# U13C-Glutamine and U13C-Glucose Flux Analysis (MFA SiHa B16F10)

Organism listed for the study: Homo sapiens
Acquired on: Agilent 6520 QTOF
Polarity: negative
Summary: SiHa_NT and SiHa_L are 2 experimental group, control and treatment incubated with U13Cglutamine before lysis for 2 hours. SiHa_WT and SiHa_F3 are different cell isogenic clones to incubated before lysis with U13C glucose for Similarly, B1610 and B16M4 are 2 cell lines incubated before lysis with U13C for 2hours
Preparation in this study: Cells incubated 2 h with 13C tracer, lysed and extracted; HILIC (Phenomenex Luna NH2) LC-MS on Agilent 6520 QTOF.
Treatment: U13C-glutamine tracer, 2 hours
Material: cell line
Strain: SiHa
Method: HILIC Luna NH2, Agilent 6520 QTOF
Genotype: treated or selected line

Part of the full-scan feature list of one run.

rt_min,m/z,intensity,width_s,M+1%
4.66,407.155,2.2e3,52,-
4.66,466.174,2.1e3,30,-
4.68,271.227,2.6e3,39,-
4.68,389.308,1.9e3,38,-
4.68,225.080,1.0e3,17,-
4.69,253.215,1.3e3,21,-
4.71,359.123,2.4e3,36,-
4.71,299.256,1.0e3,9,-
4.73,118.076,2.7e3,67,-
4.73,374.176,2.2e3,38,-
4.73,600.234,2.0e3,39,-
4.73,848.613,1.3e3,28,-
4.73,225.076,1.2e3,9,-
4.74,375.175,1.1e3,17,-
4.76,319.116,1.9e3,12,-
4.76,258.077,1.2e3,25,-
4.78,356.165,1.0e3,8,-
4.79,93.035,2.5e3,51,-
4.79,138.020,1.6e3,22,-
4.81,840.573,1.9e3,46,58
4.81,874.614,1.2e3,8,-
4.81,875.576,9.9e2,12,-
4.83,212.079,2.3e3,7,-
4.83,156.064,1.7e3,46,-
4.83,688.488,1.1e3,45,-
4.84,847.613,2.2e3,28,-
4.84,850.562,1.2e3,36,39
4.84,819.565,1.1e3,6,-
4.86,291.099,1.2e3,38,-
4.86,304.055,1.0e3,8,-
4.88,150.050,1.9e3,12,-
4.88,283.188,1.1e3,14,-
4.91,714.507,3.0e3,35,53
4.91,873.627,2.3e3,23,59
4.91,913.577,2.0e3,47,51
4.91,343.156,1.4e3,19,-
4.91,793.543,1.4e3,49,-
4.93,791.561,2.9e3,59,-
4.93,177.041,2.0e3,62,-
4.96,921.632,1.2e3,39,56
4.96,875.577,1.1e3,13,63
4.98,343.151,1.1e3,13,-
4.98,895.615,1.0e3,40,66
4.98,115.073,9.8e2,41,-
4.99,792.545,3.0e3,45,-
4.99,772.527,2.9e3,29,50
4.99,849.555,2.2e3,28,-
4.99,212.074,1.8e3,13,-
4.99,391.154,1.1e3,15,-
4.99,304.135,1.1e3,21,-
4.99,344.301,1.0e3,6,-
5.01,819.561,1.3e3,29,-
5.01,377.153,1.3e3,11,-
5.03,286.099,1.2e3,57,-
5.03,182.070,1.1e3,20,-
5.03,362.110,1.0e3,15,-
5.04,287.104,1.8e3,40,-
5.04,867.591,1.5e3,38,-
5.04,156.945,1.1e3,61,-
5.08,765.528,2.2e3,67,-
5.08,253.021,1.0e3,26,-
5.09,866.587,2.8e3,37,-
5.09,166.076,2.6e3,52,-
5.09,209.070,1.1e3,27,-
5.11,351.131,2.9e3,25,-
5.11,330.112,1.4e3,22,-
5.13,483.172,1.7e3,25,-
5.13,901.580,1.5e3,27,-
5.13,325.033,1.4e3,60,-
5.13,334.143,1.4e3,31,-
5.13,311.147,1.0e3,13,-
5.14,818.562,2.9e3,50,-
5.14,465.162,1.7e3,10,-
5.14,374.172,1.3e3,19,-
5.14,374.122,1.3e3,7,-
5.14,370.122,1.3e3,18,-
5.16,149.046,3.1e3,69,-
5.16,289.057,3.0e3,14,-
5.16,429.162,2.0e3,40,-
5.16,422.178,1.8e3,59,-
5.16,330.118,1.7e3,21,-
5.16,142.066,1.3e3,45,-
5.16,432.150,1.0e3,31,-
5.18,406.149,2.5e3,10,-
5.18,377.146,1.7e3,33,-
5.18,319.117,1.3e3,13,-
5.18,212.078,1.3e3,17,-
5.18,458.190,1.1e3,12,-
5.18,203.002,1.0e3,36,-
5.21,356.132,2.3e3,23,-
5.21,461.191,1.8e3,44,-
5.23,401.126,1.5e3,35,-
5.23,227.998,1.2e3,20,-
5.23,284.039,1.0e3,25,-
5.23,173.115,1.0e3,34,-
5.24,249.035,1.6e3,21,-
5.24,377.055,1.6e3,18,-
5.24,205.080,1.3e3,28,-
5.26,88.041,2.9e3,129,-
5.26,253.017,1.2e3,18,-
